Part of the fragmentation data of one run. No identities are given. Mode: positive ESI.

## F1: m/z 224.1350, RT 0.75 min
tall [over 30%]:
121.0298	165.0557
medium [5 to 30%]:
117.0328	120.0464	122.0296	164.0726
short [up to 5%]:
166.0562

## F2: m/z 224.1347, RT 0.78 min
tall [over 30%]:
121.0293	165.0572
medium [5 to 30%]:
122.0336
short [up to 5%]:
120.0469	164.0701

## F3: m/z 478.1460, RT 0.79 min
tall [over 30%]:
153.0564	195.0673
medium [5 to 30%]:
125.0602	154.0591	163.0383	177.0576	196.0682
short [up to 5%]:
122.0311

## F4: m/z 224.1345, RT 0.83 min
tall [over 30%]:
121.0293	165.0565
medium [5 to 30%]:
122.0321	166.0575
short [up to 5%]:
120.0800	164.0755

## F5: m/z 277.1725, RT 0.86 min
tall [over 30%]:
119.0492	147.0463
medium [5 to 30%]:
97.0762	114.1044	117.0329	138.0561	148.0481	150.0529	208.0595	221.0807	262.1109	277.1699
short [up to 5%]:
123.0431	131.1270	134.0214	145.0251	177.0547	218.1279

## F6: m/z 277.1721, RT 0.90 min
tall [over 30%]:
119.0480	147.0475
medium [5 to 30%]:
94.0416	107.0491	114.1019	121.0625	123.0425	148.0463	150.0569	163.0432	208.0675	221.0837	277.1697
short [up to 5%]:
144.0735	145.0324	177.0669	207.0670	217.1136	258.0951	262.1184

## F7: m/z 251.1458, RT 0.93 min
tall [over 30%]:
135.0448	145.0295	163.0420
medium [5 to 30%]:
117.0348	164.0440
short [up to 5%]:
107.0498	136.0492

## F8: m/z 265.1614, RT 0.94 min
tall [over 30%]:
117.0349	145.0301	177.0577
medium [5 to 30%]:
146.0331	147.0460	149.0614	163.0440
short [up to 5%]:
89.0382	118.0394	121.0298	134.0377	178.0622

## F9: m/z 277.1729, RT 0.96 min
tall [over 30%]:
147.0472
medium [5 to 30%]:
114.1044	119.0473	145.0343	163.0324	177.0554	217.1245	221.0848
short [up to 5%]:
117.0418	260.1552

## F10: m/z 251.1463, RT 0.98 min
tall [over 30%]:
135.0445	145.0280	163.0407
medium [5 to 30%]:
89.0357	117.0340	164.0435
short [up to 5%]:
107.0485

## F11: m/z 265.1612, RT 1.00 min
tall [over 30%]:
117.0339	145.0295	177.0570
medium [5 to 30%]:
121.0287	146.0309	149.0615	163.0402	178.0572
short [up to 5%]:
118.0383	134.0359	147.0464

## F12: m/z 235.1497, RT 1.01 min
tall [over 30%]:
119.0494	147.0456
medium [5 to 30%]:
91.0540	148.0487
short [up to 5%]:
120.0542

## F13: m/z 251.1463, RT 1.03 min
tall [over 30%]:
135.0445	145.0298	163.0412
medium [5 to 30%]:
117.0347	164.0430
short [up to 5%]:
107.0503

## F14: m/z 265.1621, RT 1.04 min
tall [over 30%]:
117.0340	145.0295	177.0575
medium [5 to 30%]:
146.0347	149.0614	178.0598
short [up to 5%]:
89.0367	121.0294	134.0374	150.0627

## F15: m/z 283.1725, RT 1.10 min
tall [over 30%]:
153.0562
medium [5 to 30%]:
135.0437	138.0338	154.0638	222.0948	266.1382	267.1421
short [up to 5%]:
117.0351	139.0343	155.0606	167.0807	171.0175	221.0799	223.0807	225.0728	240.2735	251.1293

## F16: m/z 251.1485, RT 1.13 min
tall [over 30%]:
135.0465	163.0427
medium [5 to 30%]:
117.0349	145.0308	164.0439
short [up to 5%]:
89.0375	107.0492

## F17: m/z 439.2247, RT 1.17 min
tall [over 30%]:
147.0455	260.1444	277.1696
medium [5 to 30%]:
114.1030	131.1291	148.0488	151.0392	197.1375	217.1356	218.1205	219.1295	257.1625	261.1468	278.1558	319.1776	403.1954
short [up to 5%]:
93.0674	110.0978	144.0658	163.0403	177.0594	276.1579	279.1704	320.1778	343.1777	344.1594	349.1890	350.1994

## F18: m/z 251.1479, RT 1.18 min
tall [over 30%]:
135.0459	163.0426
medium [5 to 30%]:
117.0345	145.0302	164.0438
short [up to 5%]:
89.0371	107.0491	234.1129

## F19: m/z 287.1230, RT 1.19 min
tall [over 30%]:
123.0458	135.0464	163.0406	171.0227	173.0190	206.1223	270.0930
medium [5 to 30%]:
107.0464	125.0194	128.0145	136.0534	137.0566	138.0662	145.0447	148.0364	149.0606	151.0587	153.0106	172.0272	199.0168	201.0086	204.0963	207.1227	234.1130	251.1344	272.0912	284.3085

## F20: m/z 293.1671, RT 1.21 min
tall [over 30%]:
163.0424
medium [5 to 30%]:
89.0347	117.0365	119.0500	135.0446	145.0280	147.0442	149.0578	164.0475	233.1333	234.1193	247.1499	276.1379	293.1640
short [up to 5%]:
120.0751	148.0434	175.0370	204.1018	216.1064	251.1231	275.1791

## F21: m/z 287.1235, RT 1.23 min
tall [over 30%]:
135.0455	171.0233	173.0190	206.1208	270.0914
medium [5 to 30%]:
123.0456	125.0164	136.0526	137.0575	147.0464	153.0123	154.0102	155.0050	163.0424	172.0318	199.0172	207.1234	228.0398	234.1133	271.0869	272.0845
short [up to 5%]:
98.0621	107.0509	112.0800	117.0331	126.0268	216.0417	251.1376

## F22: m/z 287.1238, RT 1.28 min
tall [over 30%]:
123.0460	135.0450	153.0126	163.0414	171.0222	206.1214	270.0915
medium [5 to 30%]:
107.0488	125.0149	127.0140	136.0537	137.0594	147.0462	155.0126	164.0740	172.0249	173.0197	199.0188	201.0110	207.1227	222.1117	223.1457	234.1137	251.1388	271.0937	272.0905
short [up to 5%]:
118.0697	228.0467

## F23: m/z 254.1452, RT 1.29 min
tall [over 30%]:
151.0411	195.0661
medium [5 to 30%]:
136.0512	152.0527	163.0391	164.0475	180.0393	196.0711
short [up to 5%]:
109.0302	118.0413	123.0415	131.0742	146.0325	148.0451	188.0089	193.0627	235.1024

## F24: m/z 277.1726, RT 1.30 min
tall [over 30%]:
119.0502	147.0445
medium [5 to 30%]:
91.0550	114.1000	145.0277	148.0486	149.0511	177.0593	218.1192	221.0851
short [up to 5%]:
117.0360	151.0385	163.0347	186.0560	206.0583	217.1461

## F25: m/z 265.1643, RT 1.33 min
tall [over 30%]:
117.0353	145.0309	149.0617	177.0582
medium [5 to 30%]:
146.0331
short [up to 5%]:
89.0374	118.0371	134.0373	178.0608

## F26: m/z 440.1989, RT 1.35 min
tall [over 30%]:
147.0445	260.1443	277.1682	278.1469
medium [5 to 30%]:
91.0512	110.0978	114.1033	162.0757	163.0379	191.0629	217.1335	218.1285	235.1479	261.1390	276.1591	301.1671	314.1104	315.1569	319.1895	343.1833	344.1652	347.1385	377.1267	403.2033	421.2116	422.1871
short [up to 5%]:
269.0295

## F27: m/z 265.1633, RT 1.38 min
tall [over 30%]:
117.0349	145.0296	149.0615	177.0576
medium [5 to 30%]:
134.0368	146.0329	163.0405	207.0679
short [up to 5%]:
89.0363	118.0377	121.0287	135.0427	178.0605

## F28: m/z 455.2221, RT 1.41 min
tall [over 30%]:
163.0413	293.1609
medium [5 to 30%]:
114.0997	126.0887	156.1292	160.0483	233.1357	234.1174	251.1342	252.1472	254.1003	255.1069	257.1526	265.1636	271.1158	276.1425	277.1351	283.1767	294.1609	295.0884	307.1726	332.1643	335.1795	359.1770	360.1599	370.1773	419.1824	420.1806

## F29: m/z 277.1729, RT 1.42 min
tall [over 30%]:
119.0499	147.0460
medium [5 to 30%]:
148.0481	218.1221	221.0812	277.1721
short [up to 5%]:
91.0504	114.1028	117.0430	145.0305	177.0556	260.1404

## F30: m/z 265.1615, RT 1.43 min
tall [over 30%]:
117.0349	145.0295	149.0616	177.0582
medium [5 to 30%]:
89.0380	121.0300	134.0370	135.0440	146.0327	163.0401	178.0612	207.0678
short [up to 5%]:
108.0804	122.0318	123.0453

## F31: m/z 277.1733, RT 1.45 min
tall [over 30%]:
119.0500	147.0456
medium [5 to 30%]:
114.1045	148.0500	177.0549	218.1193	221.0836	277.1725
short [up to 5%]:
91.0531	97.0762	131.1299

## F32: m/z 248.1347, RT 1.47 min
tall [over 30%]:
91.0538	93.0693	110.0948	121.0306	248.1309
medium [5 to 30%]:
89.0347	110.0242	117.0353	126.0409	135.0428	163.0396	189.0915	229.0645
short [up to 5%]:
105.0771	122.0329	145.0372	147.0514	196.0769

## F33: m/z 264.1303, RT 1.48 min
tall [over 30%]:
121.0297	145.0292
medium [5 to 30%]:
108.0819	117.0343	122.0335	123.0438	126.0925	149.0603	177.0574
short [up to 5%]:
91.0529	146.0290

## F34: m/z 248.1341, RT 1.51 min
tall [over 30%]:
93.0686	110.0956	121.0300	248.1302
medium [5 to 30%]:
91.0524	122.0325	135.0449	145.0307	163.0387
short [up to 5%]:
107.0446	110.0202	118.0352	147.0450	149.0569	207.1152

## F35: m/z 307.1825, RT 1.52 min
tall [over 30%]:
145.0294	177.0562	251.0935
medium [5 to 30%]:
114.0993	117.0343	119.0525	135.0476	146.0314	149.0620	163.0398	175.0424	178.0576	179.0692	207.0666	247.1594	248.1331	252.0999	305.1655	307.1790
short [up to 5%]:
147.0493	158.0624	164.0484	172.0359	174.0232	193.1348	234.1259	236.0701	292.1590

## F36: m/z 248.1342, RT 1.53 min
tall [over 30%]:
93.0686	110.0982	121.0282
medium [5 to 30%]:
89.0347	91.0532	92.0554	94.0697	117.0376	119.0440	120.0501	122.0300	135.0440	145.0294	163.0400	177.0551
short [up to 5%]:
147.9645

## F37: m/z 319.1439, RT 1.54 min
tall [over 30%]:
145.0291	177.0553	261.1319
medium [5 to 30%]:
115.0553	124.0734	133.0650	149.0072	153.0507	163.0444	207.0506	262.1355	277.1317	284.1214	314.1895

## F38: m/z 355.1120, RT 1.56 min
tall [over 30%]:
145.0294	163.0408
medium [5 to 30%]:
117.0333	135.0450	164.0426	177.0576
short [up to 5%]:
271.1116

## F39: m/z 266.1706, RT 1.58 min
tall [over 30%]:
117.0341	123.0445	145.0292	177.0561
medium [5 to 30%]:
112.1110	146.0328	149.0600	178.0581	222.1143
short [up to 5%]:
89.0369	118.0373	124.0470	248.1277

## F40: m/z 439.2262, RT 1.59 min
tall [over 30%]:
147.0445	260.1411	277.1672
medium [5 to 30%]:
114.1032	119.0471	123.0495	217.1348	218.1215	222.1135	235.1434	261.1368	278.1692	301.1608	302.1558	303.1567	319.1781	320.1743	343.1730	344.1661	367.2757	403.1977	437.1953
short [up to 5%]:
131.1294	163.0433	219.1261	258.1489	293.1861	404.1909

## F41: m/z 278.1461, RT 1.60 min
tall [over 30%]:
93.0682	151.0409
medium [5 to 30%]:
91.0527	94.0704	110.0953	145.0278	152.0428	177.0560	221.0832
short [up to 5%]:
111.1009	147.0448	206.0600

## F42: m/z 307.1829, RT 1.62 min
tall [over 30%]:
145.0292	177.0568
medium [5 to 30%]:
114.1019	117.0339	146.0342	149.0600	178.0614	251.0936
short [up to 5%]:
163.0392	175.0394	207.0652	247.1490	248.1292	290.1476

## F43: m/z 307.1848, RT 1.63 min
tall [over 30%]:
145.0299	177.0575
medium [5 to 30%]:
117.0339	146.0320	149.0600	163.0401	178.0596	248.1292	251.0945	290.1501
short [up to 5%]:
114.1028	207.0712

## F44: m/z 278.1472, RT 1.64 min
tall [over 30%]:
91.0539	93.0688	110.0963	151.0413
medium [5 to 30%]:
145.0273	152.0436	177.0562	221.0825
short [up to 5%]:
94.0733	147.0472	206.0595

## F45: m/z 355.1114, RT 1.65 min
tall [over 30%]:
163.0417
medium [5 to 30%]:
117.0345	135.0444	145.0298	164.0430
short [up to 5%]:
177.0570

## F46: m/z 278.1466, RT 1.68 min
tall [over 30%]:
93.0690	110.0964	151.0413
medium [5 to 30%]:
91.0528	145.0285	152.0436	177.0565	221.0826
short [up to 5%]:
94.0665	147.0471

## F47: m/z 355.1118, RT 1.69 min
tall [over 30%]:
145.0300	163.0410
medium [5 to 30%]:
117.0331	135.0447	164.0430	177.0568
short [up to 5%]:
107.0499	146.0323

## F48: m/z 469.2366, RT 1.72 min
tall [over 30%]:
177.0567	290.1505	307.1787
medium [5 to 30%]:
137.0246	145.0305	178.0592	195.0319	219.0321	247.1440	248.1305	261.0403	265.1568	278.1413	291.1487	308.1818	331.1714	332.1661	349.1883	373.1913	374.1743	433.2093
short [up to 5%]:
257.1593	297.0563	379.1942	434.2037	435.2011	451.2227	467.2296

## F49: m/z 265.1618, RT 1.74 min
tall [over 30%]:
117.0339	135.0456	145.0284	163.0400
medium [5 to 30%]:
89.0348	107.0463	112.1148	123.0472	124.0452	129.0964	136.0480	148.0500	149.0607	164.0459	169.1138	177.0590	192.0602	220.0975	221.1046	222.1153	223.1188	229.1482
short [up to 5%]:
156.1049

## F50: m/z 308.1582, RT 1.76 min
tall [over 30%]:
207.0689	251.0956
medium [5 to 30%]:
110.0951	119.0518	145.0295	147.0478	175.0410	177.0571	181.0516	252.1002
short [up to 5%]:
91.0521	93.0708	163.0402

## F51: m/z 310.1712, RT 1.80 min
tall [over 30%]:
251.0947
medium [5 to 30%]:
147.0464	175.0399	207.0679	236.0687	252.0977
short [up to 5%]:
119.0502	145.0317	181.0506	308.1499

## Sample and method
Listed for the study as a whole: Solanum lycopersicum, Capsicum annuum, Solanum umbelliferum
Instrument: micrOTOF-Q II
Sample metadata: material: stem; extract: ethyl acetate:methanol:water 2:2:1
Project: 3D Nightshades MTQ
Keywords: Plant, Metabolomics, Untargeted Metabolomics, GNPS, Nightshade
